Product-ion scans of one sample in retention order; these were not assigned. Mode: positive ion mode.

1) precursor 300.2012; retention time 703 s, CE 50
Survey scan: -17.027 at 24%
50.1997 | 910
64.5660 | 999
76.5430 | 777
94.3710 | 939
103.9474 | 794
229.0554 | 788
273.3712 | 795
293.1797 | 748

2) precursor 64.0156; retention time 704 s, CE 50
43.7393 | 999
44.8124 | 887
56.7269 | 952

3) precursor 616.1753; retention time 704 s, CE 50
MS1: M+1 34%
87.9886 | 150
116.9496 | 143
365.1401 | 133
483.1281 | 219
497.1439 | 544
498.1544 | 689
557.1661 | 537
616.1768 | 999

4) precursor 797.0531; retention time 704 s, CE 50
642.4906 | 999

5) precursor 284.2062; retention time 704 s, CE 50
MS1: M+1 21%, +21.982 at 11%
50.2951 | 872
94.2144 | 852
103.2082 | 921
106.1004 | 937
124.5507 | 999
213.6309 | 879

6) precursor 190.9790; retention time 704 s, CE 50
52.0184 | 565
72.3198 | 588
105.9628 | 999

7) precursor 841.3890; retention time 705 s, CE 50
427.3374 | 767
430.7447 | 866
433.7514 | 682
451.4908 | 999
483.6048 | 724
530.8745 | 822
538.6598 | 849
561.7390 | 914
597.4671 | 756
632.2260 | 931
644.2130 | 919
662.5822 | 888
783.8528 | 757
797.6275 | 880

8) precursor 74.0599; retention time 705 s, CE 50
46.0650 | 999
74.0602 | 68

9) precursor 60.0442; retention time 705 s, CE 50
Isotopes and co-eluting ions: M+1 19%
42.0338 | 14
43.0178 | 356
60.0443 | 999

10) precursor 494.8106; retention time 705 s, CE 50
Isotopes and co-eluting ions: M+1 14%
56.7090 | 946
70.0388 | 999
97.7174 | 887
163.2200 | 928
163.9743 | 979
199.7093 | 948

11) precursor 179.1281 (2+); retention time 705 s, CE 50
67.0541 | 263
70.0651 | 426
84.0807 | 999
85.0645 | 137
92.0780 | 242
96.0807 | 114
124.0760 | 131
147.6125 | 226
152.0706 | 345
179.1284 | 262
183.1493 | 140
228.1702 | 388
229.1537 | 267
340.2221 | 129

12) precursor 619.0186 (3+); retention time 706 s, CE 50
319.6184 | 862
721.5656 | 999
861.6006 | 986

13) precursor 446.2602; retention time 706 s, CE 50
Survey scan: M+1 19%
70.0651 | 999
75.9803 | 266
122.0489 | 264
196.1848 | 246
256.1066 | 290
290.9489 | 380

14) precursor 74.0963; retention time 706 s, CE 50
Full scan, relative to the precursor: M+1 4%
46.0651 | 117
74.0964 | 999

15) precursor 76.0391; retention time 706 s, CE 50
48.0866 | 999

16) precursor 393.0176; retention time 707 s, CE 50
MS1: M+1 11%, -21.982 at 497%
55.0128 | 504
124.9377 | 679
142.9480 | 999
181.0089 | 952
244.0275 | 480
256.9769 | 690
275.7844 | 518
322.2533 | 739

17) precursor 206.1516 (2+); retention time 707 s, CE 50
58.0650 | 265
59.0729 | 19
60.0807 | 75
70.0650 | 158
84.0807 | 291
126.0918 | 15
128.1071 | 31
138.0915 | 39
161.6282 | 15
183.1489 | 33
184.1569 | 59
206.1519 | 999
240.2088 | 14
241.1542 | 96

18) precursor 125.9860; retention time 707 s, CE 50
84.9598 | 741
108.0443 | 999
109.9985 | 585

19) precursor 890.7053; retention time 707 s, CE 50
945.6202 | 777
957.8820 | 905
1294.5458 | 816
4898.0537 | 999

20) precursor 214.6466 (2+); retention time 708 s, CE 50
67.0539 | 304
70.0654 | 366
70.1316 | 304
74.0190 | 328
84.0811 | 999
95.0475 | 282
248.8620 | 358
345.6030 | 321
357.2516 | 401

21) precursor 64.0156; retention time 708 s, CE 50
41.8623 | 897
41.9915 | 949
47.9279 | 828
47.9803 | 915
51.7534 | 999
52.3608 | 807

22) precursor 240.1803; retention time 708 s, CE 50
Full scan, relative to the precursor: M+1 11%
51.9916 | 977
99.0607 | 999
235.1534 | 905

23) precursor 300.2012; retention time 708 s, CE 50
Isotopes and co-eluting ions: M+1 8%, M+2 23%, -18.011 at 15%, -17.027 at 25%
64.1473 | 878
76.5438 | 999
80.6668 | 849
103.8864 | 975
109.7712 | 922
200.9167 | 754
238.7696 | 773

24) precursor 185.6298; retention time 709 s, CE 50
58.0654 | 762
70.0650 | 582
84.0809 | 999
98.0782 | 458
100.9670 | 728

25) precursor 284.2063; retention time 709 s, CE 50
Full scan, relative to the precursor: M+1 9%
53.9091 | 824
53.9124 | 721
124.9239 | 999
166.9753 | 783
263.8004 | 732

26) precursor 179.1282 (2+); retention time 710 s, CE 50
67.0541 | 240
70.0651 | 423
84.0807 | 999
85.0647 | 178
92.0780 | 194
124.0753 | 104
147.6123 | 254
152.0706 | 322
169.0970 | 110
179.1286 | 472
183.1494 | 173
228.1706 | 407
229.1541 | 286
340.2229 | 143

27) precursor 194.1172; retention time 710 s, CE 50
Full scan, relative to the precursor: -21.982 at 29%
58.0652 | 276
107.0492 | 269
135.0442 | 999
194.1180 | 705

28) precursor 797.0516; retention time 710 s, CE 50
84.0809 | 691
101.9944 | 338
110.0716 | 999
131.8873 | 398
238.9757 | 406
719.3144 | 427

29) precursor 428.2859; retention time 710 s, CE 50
70.0652 | 906
84.0805 | 462
230.8554 | 431
272.9694 | 830
428.2874 | 999

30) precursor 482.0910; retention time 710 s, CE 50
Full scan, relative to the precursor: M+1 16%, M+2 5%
59.0879 | 534
137.0462 | 999
210.1879 | 577
241.1618 | 538
266.8960 | 542
384.0117 | 661

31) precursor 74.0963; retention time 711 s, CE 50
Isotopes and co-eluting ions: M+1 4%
46.0650 | 108
74.0964 | 999

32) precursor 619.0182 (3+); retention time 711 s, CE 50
162.2337 | 764
186.1241 | 818
303.9234 | 999
1410.9236 | 960
1615.7344 | 990
1655.3018 | 997

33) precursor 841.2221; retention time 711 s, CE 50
683.7640 | 999
837.9688 | 971

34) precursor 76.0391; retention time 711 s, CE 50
44.8377 | 530
63.3786 | 617
69.6730 | 506
76.0392 | 999

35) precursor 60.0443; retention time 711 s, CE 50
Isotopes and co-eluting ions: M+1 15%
42.0337 | 20
43.0178 | 359
60.0443 | 999

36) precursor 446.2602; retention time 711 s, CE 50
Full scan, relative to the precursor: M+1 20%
70.0652 | 999
85.1219 | 565
94.9621 | 525
164.8422 | 562
165.0068 | 470
290.9412 | 758
434.0544 | 478

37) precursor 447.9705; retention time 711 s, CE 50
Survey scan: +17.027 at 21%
112.9452 | 679
166.1189 | 674
288.9433 | 999

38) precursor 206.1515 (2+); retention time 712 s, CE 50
50.4848 | 15
58.0650 | 292
60.0806 | 70
70.0650 | 165
80.6300 | 15
84.0807 | 299
98.0966 | 18
128.1072 | 35
138.0913 | 35
183.1479 | 28
184.1562 | 59
206.1518 | 999
241.1551 | 91
402.3943 | 15

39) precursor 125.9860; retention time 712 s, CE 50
61.5438 | 637
65.5437 | 636
84.9598 | 999
108.0439 | 905
110.6885 | 652

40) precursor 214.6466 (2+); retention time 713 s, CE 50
59.7587 | 353
60.6086 | 341
67.0543 | 442
69.8739 | 351
71.1334 | 299
84.0809 | 999
90.0550 | 453
92.0773 | 363
152.0699 | 421
166.1265 | 359
172.9661 | 391
228.1714 | 396
294.2189 | 658

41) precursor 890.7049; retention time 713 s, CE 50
95.0606 | 134
110.0713 | 999
120.0809 | 197
129.1024 | 198

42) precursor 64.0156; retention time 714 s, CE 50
43.8614 | 898
49.5315 | 909
54.9258 | 999
59.3185 | 935

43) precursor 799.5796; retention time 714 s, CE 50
110.0716 | 934
202.7759 | 897
238.0181 | 946
585.2641 | 999

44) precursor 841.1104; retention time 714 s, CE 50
701.4415 | 999

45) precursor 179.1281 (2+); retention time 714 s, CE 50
60.0809 | 121
67.0541 | 162
70.0650 | 350
84.0807 | 999
85.0647 | 153
92.0780 | 174
124.0759 | 90
147.6123 | 218
152.0707 | 308
179.1286 | 424
183.1497 | 139
228.1706 | 374
229.1541 | 260
340.2235 | 145

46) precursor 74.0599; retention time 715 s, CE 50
46.0650 | 999
74.0599 | 49

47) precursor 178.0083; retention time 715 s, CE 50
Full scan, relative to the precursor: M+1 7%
57.6829 | 967
73.1626 | 868
87.6908 | 866
102.3070 | 999

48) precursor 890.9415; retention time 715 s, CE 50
941.8773 | 883
1402.2676 | 877
2188.1594 | 999
2220.7805 | 887
2939.6084 | 866

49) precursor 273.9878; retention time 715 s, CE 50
60.1611 | 839
86.7850 | 775
92.6952 | 814
128.7167 | 891
133.7707 | 999
220.4398 | 797

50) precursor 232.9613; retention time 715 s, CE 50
70.8757 | 562
97.0284 | 999
104.3711 | 519
198.6686 | 512

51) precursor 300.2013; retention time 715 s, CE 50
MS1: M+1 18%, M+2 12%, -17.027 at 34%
50.9038 | 908
76.0627 | 999
177.0301 | 992

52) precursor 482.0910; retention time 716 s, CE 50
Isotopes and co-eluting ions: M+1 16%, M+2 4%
137.0459 | 999
158.1434 | 541
167.8774 | 665
201.9702 | 625
430.2837 | 604

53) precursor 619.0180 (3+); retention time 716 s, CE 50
157.1002 | 990
166.2492 | 999
301.0152 | 869

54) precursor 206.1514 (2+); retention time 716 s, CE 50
58.0650 | 236
59.0685 | 20
59.0729 | 24
60.0807 | 60
70.0650 | 141
84.0807 | 279
85.0649 | 23
98.0961 | 25
124.2533 | 21
138.0916 | 33
184.1566 | 87
206.1517 | 999
241.1553 | 107
299.1795 | 22

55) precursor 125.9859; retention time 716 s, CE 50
44.7557 | 999
63.5388 | 879
93.2829 | 862
94.6607 | 843

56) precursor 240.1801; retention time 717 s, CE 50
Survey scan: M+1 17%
85.4660 | 948
107.2359 | 999
152.1214 | 947

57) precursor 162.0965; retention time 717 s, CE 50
87.0741 | 87
87.9406 | 77
115.0881 | 999
116.1359 | 87
162.0969 | 99

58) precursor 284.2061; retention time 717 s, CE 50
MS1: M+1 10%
68.4575 | 920
83.1510 | 999
107.7834 | 751
109.9171 | 814
246.7690 | 782
277.2975 | 759

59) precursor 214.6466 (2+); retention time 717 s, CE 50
55.3207 | 620
83.7035 | 752
84.0808 | 999
146.3857 | 710
157.0799 | 808
321.5283 | 656

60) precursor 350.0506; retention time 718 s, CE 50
133.1239 | 73
137.0457 | 999
138.0500 | 804
335.8570 | 75

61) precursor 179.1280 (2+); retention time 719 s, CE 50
70.0653 | 400
70.6958 | 220
74.6871 | 199
81.0534 | 180
84.0807 | 999
120.5276 | 183
130.3636 | 182
140.2510 | 176
172.9549 | 217
179.1290 | 290
228.1708 | 593
229.1530 | 267

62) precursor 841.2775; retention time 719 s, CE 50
694.1978 | 999

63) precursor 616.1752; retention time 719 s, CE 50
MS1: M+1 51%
117.9342 | 98
368.2101 | 99
482.1269 | 197
483.1273 | 176
497.1432 | 658
498.1499 | 999
557.1653 | 750
616.1770 | 985

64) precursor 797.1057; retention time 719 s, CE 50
491.9887 | 929
724.3859 | 999

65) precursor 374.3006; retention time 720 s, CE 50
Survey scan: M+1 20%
60.9935 | 871
100.6530 | 984
236.3233 | 999
283.3576 | 856

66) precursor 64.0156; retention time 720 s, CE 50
40.4897 | 969
44.0006 | 922
44.2003 | 999
52.7572 | 957

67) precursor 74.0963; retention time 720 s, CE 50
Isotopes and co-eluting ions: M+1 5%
46.0650 | 115
74.0964 | 999

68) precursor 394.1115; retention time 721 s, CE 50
58.9566 | 858
65.0110 | 895
97.9394 | 843
138.0462 | 999

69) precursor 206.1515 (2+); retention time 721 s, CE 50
58.0650 | 274
60.0807 | 83
70.0650 | 151
70.1589 | 24
84.0808 | 324
128.1060 | 40
138.0915 | 59
143.1556 | 24
183.1495 | 35
184.1557 | 45
206.1518 | 999
240.1694 | 25
241.1540 | 111
338.7472 | 25

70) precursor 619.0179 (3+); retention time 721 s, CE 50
154.6881 | 908
739.7349 | 999
949.9182 | 929

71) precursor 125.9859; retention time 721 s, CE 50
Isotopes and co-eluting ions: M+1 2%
47.4398 | 909
49.8776 | 897
54.8319 | 960
68.7065 | 999
84.9600 | 987

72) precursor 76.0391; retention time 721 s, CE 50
46.4650 | 881
76.0394 | 999

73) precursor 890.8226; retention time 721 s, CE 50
405.9313 | 678
427.0633 | 649
542.4755 | 827
654.3472 | 731
839.4310 | 999

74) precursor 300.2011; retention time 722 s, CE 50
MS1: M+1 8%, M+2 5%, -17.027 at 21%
89.0598 | 999
100.8761 | 714
112.8441 | 791
297.2450 | 795

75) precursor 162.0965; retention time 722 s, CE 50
87.0736 | 86
98.0615 | 65
100.0769 | 72
115.0879 | 999
162.0965 | 124

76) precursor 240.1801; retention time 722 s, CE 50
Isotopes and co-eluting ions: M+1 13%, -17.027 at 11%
54.2848 | 940
57.7063 | 885
68.8941 | 829
95.2803 | 999
95.3504 | 992
108.1576 | 940
139.3461 | 866
166.0295 | 994
226.2364 | 819

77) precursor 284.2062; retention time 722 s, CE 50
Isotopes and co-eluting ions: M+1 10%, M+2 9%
52.0676 | 997
70.0958 | 787
162.8873 | 962
191.6675 | 895
228.5856 | 999
233.5643 | 984

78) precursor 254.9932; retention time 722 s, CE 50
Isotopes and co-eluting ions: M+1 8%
56.3842 | 293
155.9980 | 905
164.9983 | 838
183.0086 | 999

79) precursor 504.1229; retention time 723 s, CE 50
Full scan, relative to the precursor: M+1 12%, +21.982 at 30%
98.1181 | 205
110.0712 | 999
137.0459 | 307
156.0763 | 740

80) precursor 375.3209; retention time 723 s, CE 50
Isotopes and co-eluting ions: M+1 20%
54.2606 | 947
98.5610 | 999
132.9233 | 942

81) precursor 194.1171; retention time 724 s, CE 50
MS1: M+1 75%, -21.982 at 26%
58.0651 | 247
61.9772 | 55
107.0495 | 207
135.0440 | 999
194.1170 | 372

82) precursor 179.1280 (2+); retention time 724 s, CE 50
53.8872 | 349
62.6270 | 339
66.9889 | 336
69.6832 | 340
70.0651 | 456
70.2890 | 359
84.0810 | 999
89.6028 | 343
125.2660 | 358
179.1284 | 490
318.2314 | 394

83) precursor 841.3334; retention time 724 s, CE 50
405.0563 | 843
468.0710 | 948
474.2089 | 771
506.7580 | 874
518.3754 | 912
578.7369 | 878
597.2172 | 835
619.8073 | 769
635.9371 | 883
647.5922 | 819
705.6563 | 770
751.6151 | 872
778.5786 | 999

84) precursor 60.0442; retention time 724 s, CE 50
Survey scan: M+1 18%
42.0337 | 23
43.0178 | 371
60.0443 | 999

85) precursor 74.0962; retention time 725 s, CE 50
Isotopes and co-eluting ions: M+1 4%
46.0650 | 106
74.0963 | 999

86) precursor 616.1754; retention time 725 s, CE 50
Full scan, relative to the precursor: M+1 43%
483.1340 | 144
497.1412 | 647
498.1498 | 974
557.1631 | 606
616.1760 | 999

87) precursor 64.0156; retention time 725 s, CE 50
48.9250 | 879
52.4700 | 999

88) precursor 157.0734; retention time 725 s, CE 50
83.0605 | 48
84.0638 | 92
93.0445 | 35
94.0479 | 74
96.0639 | 60
110.0712 | 260
111.0751 | 999

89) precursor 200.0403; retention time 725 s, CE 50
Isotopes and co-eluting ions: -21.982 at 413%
45.0683 | 499
70.8943 | 374
110.1286 | 412
123.8759 | 400
200.0399 | 999

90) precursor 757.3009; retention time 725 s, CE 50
110.0712 | 999
129.1002 | 624
266.0182 | 558
301.0645 | 529
448.2664 | 509
643.1763 | 490
726.7810 | 551

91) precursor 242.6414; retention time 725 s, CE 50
58.0652 | 539
67.0539 | 338
84.0811 | 999
227.2149 | 337

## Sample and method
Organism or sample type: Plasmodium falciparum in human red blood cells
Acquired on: Thermo Orbitrap Exploris 240
Treatment: vehicle (DMSO)
Strain: PfD7-GFP
Material: red blood cells
Time: 12 h
Health: infected
This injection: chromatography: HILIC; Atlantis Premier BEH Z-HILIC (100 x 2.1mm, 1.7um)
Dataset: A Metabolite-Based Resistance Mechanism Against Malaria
